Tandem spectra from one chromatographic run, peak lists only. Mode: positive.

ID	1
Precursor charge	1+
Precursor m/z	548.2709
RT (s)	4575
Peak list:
217.0502 (73)
272.2018 (267)
298.1783 (113)
310.2172 (61)
316.1921 (69)
338.2129 (320)
356.2224 (1000)
382.2020 (185)
426.3135 (44)
512.2441 (464)
529.4807 (50)
530.2547 (262)
548.2640 (208)
//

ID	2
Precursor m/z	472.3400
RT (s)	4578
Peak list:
183.1047 (52)
196.1127 (71)
223.1232 (404)
236.2008 (298)
237.2044 (341)
316.2631 (102)
416.2703 (1000)
472.3369 (110)
//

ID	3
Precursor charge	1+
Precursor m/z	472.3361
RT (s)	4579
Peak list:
183.1050 (43)
196.1135 (86)
223.1231 (468)
236.2010 (215)
237.2044 (240)
316.2631 (141)
416.2703 (1000)
472.3342 (129)
//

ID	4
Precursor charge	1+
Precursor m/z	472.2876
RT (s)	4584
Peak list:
83.0499 (193)
139.0388 (48)
283.1103 (60)
313.1195 (400)
371.1619 (1000)
416.2707 (183)
427.2249 (211)
//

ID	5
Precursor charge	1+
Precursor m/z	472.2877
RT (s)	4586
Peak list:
83.0499 (174)
114.0558 (42)
139.0389 (46)
147.0557 (55)
223.1233 (285)
283.1089 (104)
313.1206 (354)
316.2632 (50)
371.1619 (1000)
416.2707 (516)
427.2243 (220)
//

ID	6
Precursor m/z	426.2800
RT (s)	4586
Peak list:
130.0500 (188)
161.0710 (668)
179.0817 (1000)
192.1386 (142)
248.2012 (710)
367.2382 (938)
390.2537 (88)
408.2636 (181)
//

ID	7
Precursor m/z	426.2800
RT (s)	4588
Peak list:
130.0509 (50)
161.0712 (783)
179.0816 (1000)
192.1393 (80)
248.2009 (761)
367.2383 (878)
367.2832 (47)
390.2570 (54)
408.2650 (176)
//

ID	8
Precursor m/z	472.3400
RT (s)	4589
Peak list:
89.0606 (55)
183.1046 (60)
196.1126 (101)
223.1231 (459)
316.2631 (116)
371.1626 (81)
416.2701 (1000)
472.3332 (83)
//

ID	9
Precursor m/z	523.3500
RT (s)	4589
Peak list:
50.0054 (23)
57.9244 (20)
79.9641 (24)
394.2860 (294)
406.2852 (447)
486.9818 (25)
523.3436 (1000)
//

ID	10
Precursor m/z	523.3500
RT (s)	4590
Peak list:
113.9570 (23)
231.8015 (25)
251.9420 (24)
261.0781 (32)
277.0401 (24)
394.2859 (304)
406.2862 (361)
523.3436 (1000)
//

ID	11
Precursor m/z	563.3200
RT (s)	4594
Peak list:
59.0502 (65)
149.0239 (87)
230.1176 (333)
382.1285 (1000)
463.2228 (176)
481.2334 (65)
//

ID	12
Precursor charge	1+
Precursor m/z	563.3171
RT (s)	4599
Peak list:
59.0503 (139)
149.0241 (78)
230.1178 (296)
382.1284 (1000)
463.2229 (162)
563.3115 (43)
//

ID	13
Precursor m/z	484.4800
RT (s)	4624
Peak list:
57.0347 (55)
59.0504 (91)
102.0023 (49)
114.0587 (49)
200.2012 (982)
228.2318 (347)
236.2018 (74)
283.2649 (267)
311.2944 (1000)
//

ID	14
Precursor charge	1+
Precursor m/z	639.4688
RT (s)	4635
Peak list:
59.9050 (28)
104.8960 (26)
145.8987 (32)
208.1789 (34)
391.2657 (123)
392.2703 (528)
639.4642 (1000)
//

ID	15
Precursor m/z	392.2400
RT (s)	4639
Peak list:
57.0219 (179)
88.9217 (200)
102.8948 (203)
122.8511 (202)
149.0233 (1000)
150.0272 (233)
279.2842 (206)
317.3478 (200)
//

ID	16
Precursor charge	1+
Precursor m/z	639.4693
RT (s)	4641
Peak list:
248.2016 (31)
334.2088 (27)
391.2632 (102)
392.2698 (605)
393.8958 (32)
419.2540 (34)
639.4635 (1000)
//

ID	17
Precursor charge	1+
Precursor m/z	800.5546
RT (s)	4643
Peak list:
67.0468 (32)
89.0607 (65)
110.9372 (38)
130.9201 (44)
134.9093 (43)
325.1168 (178)
532.5333 (59)
574.8364 (60)
611.4665 (192)
683.4951 (62)
800.5493 (1000)
//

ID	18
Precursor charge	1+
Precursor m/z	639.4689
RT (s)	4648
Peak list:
391.2609 (111)
392.2694 (579)
419.2502 (28)
511.8022 (24)
624.4322 (25)
639.4636 (1000)
//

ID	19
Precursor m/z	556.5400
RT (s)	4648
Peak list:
59.0502 (142)
283.2632 (900)
300.2902 (1000)
494.4944 (82)
//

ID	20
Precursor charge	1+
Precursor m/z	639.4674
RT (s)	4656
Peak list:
391.2627 (115)
392.2692 (529)
639.4627 (1000)
//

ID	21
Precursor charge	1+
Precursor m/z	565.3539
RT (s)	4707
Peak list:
194.0094 (216)
311.2945 (1000)
398.3632 (396)
//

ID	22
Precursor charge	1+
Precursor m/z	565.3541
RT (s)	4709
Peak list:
194.0095 (211)
311.2944 (1000)
398.3632 (385)
//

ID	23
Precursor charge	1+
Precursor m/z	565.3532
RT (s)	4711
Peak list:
194.0095 (203)
311.2946 (1000)
398.3632 (362)
//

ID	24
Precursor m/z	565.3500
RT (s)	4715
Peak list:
59.0502 (48)
83.0177 (41)
89.0607 (61)
142.0125 (42)
194.0097 (209)
311.2950 (1000)
398.3629 (396)
421.8086 (48)
442.1592 (48)
487.0908 (56)
542.0199 (55)
//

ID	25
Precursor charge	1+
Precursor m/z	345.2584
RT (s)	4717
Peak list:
57.0710 (986)
100.0762 (141)
156.1384 (508)
345.2538 (1000)
//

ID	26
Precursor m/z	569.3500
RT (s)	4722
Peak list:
380.2691 (227)
392.2685 (157)
406.2871 (125)
422.2816 (322)
434.2813 (573)
452.2919 (1000)
521.3293 (56)
533.3262 (103)
//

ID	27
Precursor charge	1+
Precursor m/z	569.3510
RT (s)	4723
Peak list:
380.2694 (223)
392.2702 (122)
406.2851 (117)
417.2521 (52)
422.2803 (250)
434.2809 (556)
452.2914 (1000)
533.3276 (67)
//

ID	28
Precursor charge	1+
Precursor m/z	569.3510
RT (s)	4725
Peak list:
380.2696 (209)
392.2692 (109)
406.2852 (136)
422.2803 (287)
434.2810 (636)
452.2916 (1000)
521.3271 (55)
533.3293 (60)
//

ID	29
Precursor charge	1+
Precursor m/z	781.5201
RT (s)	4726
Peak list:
71.9391 (21)
86.8908 (23)
132.8484 (21)
164.1426 (23)
171.0248 (21)
440.3580 (25)
449.7523 (27)
532.3052 (55)
564.3326 (124)
729.8510 (24)
749.4916 (499)
766.4883 (31)
781.5169 (1000)
//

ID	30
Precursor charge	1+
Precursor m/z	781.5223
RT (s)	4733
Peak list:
79.0719 (29)
219.8053 (35)
221.2262 (29)
532.3042 (58)
534.7527 (39)
545.5607 (34)
564.3340 (116)
624.4720 (33)
716.0745 (33)
749.4892 (546)
781.5182 (1000)
//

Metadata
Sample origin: Streptomyces coelicolor
Acquired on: Diones UltiMate 3000
Preparation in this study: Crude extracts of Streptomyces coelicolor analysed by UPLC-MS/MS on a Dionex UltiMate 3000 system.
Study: Streptomyces data August 2019
Tags: Streptomyces
